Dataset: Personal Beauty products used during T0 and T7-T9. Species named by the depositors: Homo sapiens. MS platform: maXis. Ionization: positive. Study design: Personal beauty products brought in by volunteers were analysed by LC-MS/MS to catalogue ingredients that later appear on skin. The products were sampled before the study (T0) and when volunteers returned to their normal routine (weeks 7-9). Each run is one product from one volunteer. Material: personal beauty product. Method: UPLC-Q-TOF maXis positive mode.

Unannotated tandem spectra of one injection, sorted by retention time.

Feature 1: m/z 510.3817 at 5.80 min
m=510.383 h=7
m=497.243 h=9
m=427.302 h=9
m=229.212 h=7
m=227.198 h=19
m=201.203 h=20
m=201.175 h=10
m=201.125 h=9
m=200.200 h=100
m=199.122 h=11
m=183.171 h=13
m=165.163 h=8
m=150.129 h=7
m=116.108 h=11

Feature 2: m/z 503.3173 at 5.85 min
m=503.319 h=100
m=469.005 h=3
m=447.751 h=3
m=326.188 h=3
m=266.090 h=3
m=229.203 h=3
m=228.207 h=2
m=227.200 h=22
m=201.178 h=3
m=146.057 h=3
m=133.105 h=4
m=133.085 h=5
m=102.064 h=3
m=97.097 h=3

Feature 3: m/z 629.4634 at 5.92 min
m=614.405 h=11
m=613.422 h=19
m=453.143 h=10
m=355.208 h=20
m=277.262 h=17
m=276.259 h=16
m=275.257 h=98
m=239.227 h=11
m=227.198 h=45
m=181.161 h=10
m=177.119 h=11
m=168.114 h=14
m=107.071 h=100
m=89.059 h=18

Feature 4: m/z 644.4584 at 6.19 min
m=644.460 h=36
m=628.435 h=8
m=627.431 h=27
m=345.273 h=2
m=309.279 h=2
m=229.207 h=2
m=228.204 h=18
m=227.201 h=100
m=177.113 h=3
m=151.096 h=2
m=145.085 h=5
m=133.085 h=10
m=101.061 h=3
m=89.059 h=4

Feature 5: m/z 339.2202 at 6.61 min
m=310.319 h=39
m=296.301 h=55
m=240.228 h=33
m=183.069 h=65
m=181.054 h=55
m=143.001 h=57
m=141.164 h=43
m=127.148 h=86
m=113.132 h=98
m=103.120 h=62
m=99.114 h=100
m=85.100 h=51

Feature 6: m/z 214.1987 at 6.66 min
m=214.198 h=100
m=210.185 h=11
m=187.106 h=11
m=156.136 h=22
m=154.126 h=11
m=143.124 h=10
m=142.122 h=26
m=141.162 h=10
m=129.111 h=13
m=128.105 h=34
m=123.097 h=16
m=114.091 h=16
m=111.078 h=13
m=100.074 h=9

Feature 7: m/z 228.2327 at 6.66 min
m=228.229 h=100
m=223.149 h=17
m=208.135 h=19
m=151.149 h=6
m=151.036 h=17
m=149.130 h=13
m=137.163 h=2

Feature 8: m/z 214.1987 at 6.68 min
m=214.199 h=100
m=212.210 h=15
m=212.143 h=8
m=199.142 h=7
m=187.114 h=13
m=182.155 h=9
m=170.159 h=20
m=156.140 h=26
m=155.033 h=8
m=154.126 h=7
m=143.999 h=8
m=142.121 h=7
m=128.104 h=24
m=85.104 h=13

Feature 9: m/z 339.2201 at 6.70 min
m=337.099 h=29
m=323.333 h=19
m=321.295 h=16
m=299.923 h=22
m=297.291 h=31
m=296.295 h=100
m=289.074 h=22
m=278.081 h=39
m=276.277 h=29
m=246.074 h=19
m=155.182 h=31
m=141.167 h=20
m=110.944 h=17
m=85.100 h=65

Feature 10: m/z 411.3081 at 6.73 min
m=391.224 h=59
m=375.219 h=70
m=325.259 h=37
m=324.320 h=47
m=323.265 h=46
m=318.703 h=100
m=310.309 h=44
m=308.284 h=41
m=286.138 h=71
m=255.232 h=37
m=209.157 h=56
m=166.089 h=61
m=149.134 h=61
m=133.089 h=62

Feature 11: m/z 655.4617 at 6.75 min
m=655.463 h=11
m=461.344 h=3
m=457.772 h=2
m=417.317 h=4
m=374.296 h=2
m=266.158 h=1
m=257.239 h=2
m=256.235 h=15
m=255.232 h=100
m=177.111 h=4
m=145.084 h=2
m=135.101 h=2
m=133.085 h=7
m=89.059 h=3

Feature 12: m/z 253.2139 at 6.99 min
m=253.245 h=32
m=253.214 h=100
m=253.176 h=27
m=253.128 h=36
m=252.180 h=44

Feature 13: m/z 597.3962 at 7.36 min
m=597.394 h=100
m=595.391 h=12
m=586.846 h=12
m=581.699 h=12
m=569.324 h=11
m=477.397 h=17
m=388.046 h=11
m=385.676 h=12
m=351.291 h=13
m=311.294 h=13
m=284.268 h=12
m=267.096 h=13
m=253.024 h=14
m=233.066 h=12

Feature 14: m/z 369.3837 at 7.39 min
m=369.379 h=96
m=367.212 h=27
m=335.092 h=20
m=325.326 h=54
m=324.327 h=100
m=323.233 h=19
m=312.132 h=21
m=302.020 h=21
m=280.297 h=19
m=269.269 h=33
m=268.265 h=76
m=267.268 h=18
m=254.243 h=20
m=97.105 h=31

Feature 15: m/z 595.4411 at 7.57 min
m=595.442 h=31
m=592.439 h=5
m=401.321 h=4
m=310.285 h=4
m=309.278 h=10
m=284.266 h=19
m=283.264 h=100
m=189.111 h=4
m=177.113 h=5
m=145.088 h=4
m=134.091 h=4
m=133.086 h=6
m=101.058 h=3
m=89.059 h=5

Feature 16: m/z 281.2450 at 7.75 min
m=281.245 h=100
m=156.141 h=26

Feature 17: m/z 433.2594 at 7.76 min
m=431.261 h=8
m=371.167 h=12
m=354.303 h=45
m=353.822 h=9
m=353.303 h=100
m=311.304 h=10
m=304.180 h=10
m=298.269 h=9
m=261.065 h=9
m=227.194 h=8
m=205.123 h=8
m=198.890 h=9
m=195.012 h=10
m=171.141 h=8

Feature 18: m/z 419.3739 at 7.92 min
m=419.380 h=100
m=400.384 h=32
m=370.823 h=37
m=357.346 h=30
m=326.031 h=27
m=313.314 h=29
m=255.231 h=31
m=195.151 h=34
m=177.109 h=30
m=135.118 h=30
m=133.086 h=32
m=95.082 h=34
m=89.060 h=62
m=83.086 h=31

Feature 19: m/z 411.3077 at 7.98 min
m=411.309 h=100
m=376.263 h=8
m=373.238 h=5
m=373.069 h=5
m=365.258 h=9
m=354.297 h=9
m=315.831 h=6
m=301.136 h=5
m=223.164 h=10
m=220.821 h=3
m=168.040 h=9
m=147.063 h=10

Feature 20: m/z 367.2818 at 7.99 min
m=367.283 h=100
m=365.186 h=5
m=365.137 h=11
m=349.301 h=5
m=325.335 h=8
m=324.324 h=22
m=306.277 h=6
m=288.764 h=10
m=286.289 h=10
m=233.011 h=1
m=190.903 h=7

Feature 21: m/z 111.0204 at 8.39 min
m=111.020 h=47
m=106.012 h=91
m=100.012 h=100
m=98.965 h=69
m=98.012 h=75
m=97.009 h=84
m=88.002 h=92

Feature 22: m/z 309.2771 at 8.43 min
m=309.275 h=100
m=306.274 h=8
m=290.896 h=13
m=282.849 h=9
m=270.282 h=21
m=262.909 h=14
m=218.884 h=5
m=195.921 h=20
m=179.077 h=20
m=125.099 h=17
m=111.078 h=14
m=95.084 h=13

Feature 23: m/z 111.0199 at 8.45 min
m=108.518 h=49
m=100.514 h=44
m=100.012 h=33
m=99.512 h=100
m=92.908 h=23

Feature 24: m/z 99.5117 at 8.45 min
m=99.512 h=100
m=97.005 h=18
m=88.002 h=30

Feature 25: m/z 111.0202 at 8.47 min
m=107.011 h=100
m=98.959 h=47
m=97.012 h=67

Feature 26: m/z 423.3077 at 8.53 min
m=423.306 h=100
m=397.231 h=10
m=395.231 h=8
m=382.124 h=8
m=379.211 h=7
m=343.337 h=9
m=322.305 h=12
m=268.163 h=11
m=196.887 h=11
m=193.057 h=8
m=175.009 h=8
m=155.018 h=8
m=115.114 h=8
m=108.042 h=8

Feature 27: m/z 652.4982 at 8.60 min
m=652.499 h=77
m=649.434 h=69
m=637.538 h=55
m=636.359 h=42
m=630.375 h=50
m=393.891 h=42
m=256.235 h=45
m=255.244 h=42
m=228.202 h=60
m=227.201 h=100
m=217.103 h=45
m=171.137 h=40
m=151.103 h=43
m=143.109 h=66

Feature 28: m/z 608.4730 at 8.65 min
m=608.471 h=86
m=605.390 h=39
m=580.856 h=32
m=462.198 h=32
m=452.721 h=32
m=362.271 h=36
m=346.786 h=31
m=275.003 h=32
m=266.249 h=35
m=256.231 h=60
m=255.236 h=61
m=227.201 h=78
m=199.167 h=32
m=171.136 h=100

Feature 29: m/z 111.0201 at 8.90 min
m=109.132 h=22
m=101.011 h=76
m=97.953 h=58
m=97.005 h=100
m=89.005 h=93

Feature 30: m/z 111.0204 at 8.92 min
m=111.022 h=100
m=109.020 h=80
m=106.012 h=31
m=100.008 h=80
m=99.957 h=61
m=97.008 h=96

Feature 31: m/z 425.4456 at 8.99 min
m=425.446 h=100
m=382.423 h=4
m=379.048 h=4
m=333.883 h=4
m=324.393 h=19
m=323.384 h=4
m=322.377 h=4
m=313.025 h=4
m=291.691 h=5
m=244.890 h=5
m=200.239 h=5
m=184.926 h=6
m=172.197 h=4
m=101.081 h=4

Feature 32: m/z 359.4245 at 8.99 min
m=359.425 h=19
m=357.294 h=10
m=321.335 h=2
m=208.955 h=15
m=191.943 h=12
m=139.178 h=17
m=125.102 h=20
m=107.142 h=5
m=107.091 h=100
m=89.077 h=62
m=86.869 h=8

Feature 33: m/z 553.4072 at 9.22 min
m=553.408 h=100
m=551.334 h=5
m=536.998 h=5
m=532.762 h=5
m=527.982 h=7
m=473.351 h=5
m=454.728 h=5
m=384.089 h=5
m=352.821 h=4
m=351.042 h=4
m=243.940 h=4
m=227.203 h=4
m=205.000 h=5
m=171.141 h=5

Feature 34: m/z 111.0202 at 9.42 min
m=100.012 h=100
m=97.009 h=71
m=83.012 h=7

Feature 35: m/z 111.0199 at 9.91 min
m=109.020 h=40
m=107.007 h=46
m=106.015 h=46
m=100.135 h=29
m=100.013 h=100
m=99.939 h=25
m=98.961 h=59
m=98.858 h=50
m=98.006 h=36
m=97.013 h=36

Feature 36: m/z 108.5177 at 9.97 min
m=105.016 h=10
m=103.081 h=8
m=98.013 h=100
m=97.111 h=7
m=97.011 h=11
m=96.008 h=24
m=92.124 h=8
m=90.945 h=13
m=89.937 h=11
m=88.002 h=12
m=87.004 h=54
m=86.007 h=21
m=81.999 h=10
m=77.997 h=11

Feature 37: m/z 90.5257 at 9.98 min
m=88.939 h=4
m=88.023 h=100
m=88.004 h=27
m=87.003 h=34
m=79.018 h=61

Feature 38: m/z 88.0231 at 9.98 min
m=88.026 h=80
m=86.008 h=100
m=84.948 h=56
m=78.995 h=54
m=77.998 h=69
m=75.011 h=67
m=74.935 h=49

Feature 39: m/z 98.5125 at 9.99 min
m=97.009 h=38
m=96.968 h=3
m=96.010 h=51
m=95.015 h=3
m=93.000 h=3
m=90.008 h=6
m=88.023 h=6
m=88.004 h=18
m=87.004 h=100
m=83.993 h=3
m=82.995 h=2
m=79.000 h=6
m=77.998 h=19
m=74.937 h=2

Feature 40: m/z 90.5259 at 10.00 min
m=88.024 h=88
m=88.007 h=30
m=87.004 h=100
m=86.865 h=10
m=81.936 h=10
m=79.897 h=7
m=79.018 h=87
m=78.002 h=20

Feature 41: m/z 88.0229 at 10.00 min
m=86.005 h=100
m=78.999 h=18
m=77.998 h=44
m=76.999 h=13

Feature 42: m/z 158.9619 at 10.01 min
m=146.962 h=30
m=143.081 h=9
m=141.958 h=100
m=139.965 h=10
m=135.943 h=11
m=133.974 h=9
m=128.973 h=8
m=128.951 h=30
m=118.943 h=22
m=117.934 h=12
m=113.964 h=26
m=97.968 h=54
m=95.973 h=11
m=89.939 h=8

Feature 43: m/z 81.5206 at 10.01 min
m=80.015 h=42
m=79.271 h=9
m=79.019 h=100
m=78.665 h=31
